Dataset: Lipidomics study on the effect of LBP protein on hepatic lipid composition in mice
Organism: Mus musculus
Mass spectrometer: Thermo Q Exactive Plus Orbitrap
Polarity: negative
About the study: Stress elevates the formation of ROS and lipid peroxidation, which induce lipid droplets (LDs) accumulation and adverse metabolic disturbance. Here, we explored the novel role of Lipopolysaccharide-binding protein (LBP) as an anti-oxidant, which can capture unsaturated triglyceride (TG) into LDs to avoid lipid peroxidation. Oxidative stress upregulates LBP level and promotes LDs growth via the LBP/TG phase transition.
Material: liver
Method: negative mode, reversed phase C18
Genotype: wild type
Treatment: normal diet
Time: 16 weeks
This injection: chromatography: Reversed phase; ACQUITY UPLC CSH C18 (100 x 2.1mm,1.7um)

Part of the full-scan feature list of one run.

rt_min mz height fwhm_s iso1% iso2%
4.57 335.8887 7.1e4 65 - -
4.57 544.8427 3.9e4 49 - -
4.59 239.9011 1.3e5 287 - -
4.59 638.8299 5.5e4 73 - -
4.62 467.3170 1.5e5 11 36 -
4.62 441.1871 7.4e4 12 - -
4.62 712.8340 5.8e4 135 - -
4.62 517.1684 5.3e4 9 - -
4.62 509.8750 4.2e4 35 - -
4.62 491.1701 3.8e4 9 - -
4.62 446.8436 3.8e4 77 - -
4.64 467.1864 5.1e4 9 - -
4.66 530.8023 4.4e4 66 - -
4.68 570.8429 5.7e4 26 - -
4.68 256.2344 4.2e4 34 - -
4.71 424.9085 7.8e4 204 - -
4.71 434.8690 4.5e4 32 - -
4.73 479.3168 1.1e5 12 32 -
4.73 214.9525 4.6e4 32 - -
4.73 582.8052 4.2e4 12 - -
4.75 440.8860 2.7e5 205 - -
4.75 592.8333 1.2e5 165 - -
4.75 365.8822 6.4e4 23 - -
4.75 332.8577 6.1e4 70 - -
4.75 502.8558 4.8e4 149 - -
4.75 215.0237 4.5e4 30 - -
4.75 526.8457 4.0e4 30 - -
4.75 305.9155 3.8e4 191 - -
4.77 550.8602 8.0e4 102 - -
4.77 254.9373 6.1e4 271 - -
4.77 493.2025 4.1e4 12 - -
4.77 598.7899 4.0e4 72 - -
4.80 281.2466 2.3e5 51 23 -
4.80 508.8728 2.3e5 173 - -
4.80 543.1844 4.5e4 8 - -
4.80 390.8690 4.2e4 47 - -
4.80 612.8307 3.8e4 53 - -
4.82 576.8604 1.8e5 202 - -
4.82 288.9344 1.5e5 327 - -
4.82 467.2030 5.2e4 9 - -
